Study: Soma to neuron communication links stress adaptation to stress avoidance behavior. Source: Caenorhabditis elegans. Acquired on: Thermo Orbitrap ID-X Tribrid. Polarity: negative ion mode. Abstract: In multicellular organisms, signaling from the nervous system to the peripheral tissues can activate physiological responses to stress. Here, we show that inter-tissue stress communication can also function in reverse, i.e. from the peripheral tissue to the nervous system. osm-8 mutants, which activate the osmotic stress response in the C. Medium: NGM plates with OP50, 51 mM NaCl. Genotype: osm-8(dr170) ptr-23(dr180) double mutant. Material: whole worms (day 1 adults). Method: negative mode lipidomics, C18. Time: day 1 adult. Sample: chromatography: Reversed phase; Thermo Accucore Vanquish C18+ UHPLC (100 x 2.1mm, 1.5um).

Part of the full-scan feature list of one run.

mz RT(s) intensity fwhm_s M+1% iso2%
645.4733 703 8.5e4 9 - -
719.5823 703 8.1e4 6 - -
782.5334 703 6.7e4 8 - -
742.5384 703 6.7e4 27 - -
778.5587 703 6.1e4 6 - -
559.2758 703 5.5e4 23 - -
725.5930 703 4.8e4 9 - -
372.1741 703 4.6e4 11 - -
577.2862 703 4.5e4 24 - -
337.2362 703 4.5e4 21 - -
643.5515 705 1.8e5 8 43 -
936.5937 705 1.4e5 8 48 -
687.4964 705 6.7e4 12 - -
614.5361 706 1.0e5 6 - -
327.1082 706 5.4e4 12 - -
503.2128 706 4.5e4 29 - -
768.5539 708 3.1e5 9 43 -
713.5120 708 2.4e5 9 - -
355.2486 708 7.5e4 591 - -
875.5645 708 7.5e4 12 - -
513.2701 708 6.4e4 165 - -
367.1759 708 5.3e4 35 - -
573.3278 708 5.0e4 166 - -
453.3581 708 4.7e4 49 - -
289.9982 708 4.7e4 69 - -
489.3067 708 4.2e4 15 - -
460.2630 708 4.2e4 26 - -
469.2440 708 4.1e4 64 - -
657.5311 709 1.3e5 9 46 -
289.9925 709 5.1e4 79 - -
453.3946 709 4.7e4 17 - -
730.5383 711 6.4e4 12 - -
309.2797 711 4.9e4 23 - -
797.6035 712 1.4e5 9 41 -
529.4471 712 1.4e5 9 - -
811.5691 712 8.1e4 8 - -
948.5934 712 4.5e4 11 - -
800.5439 714 3.8e5 9 46 -
893.6162 714 2.3e5 17 51 -
758.5331 714 7.9e4 17 - -
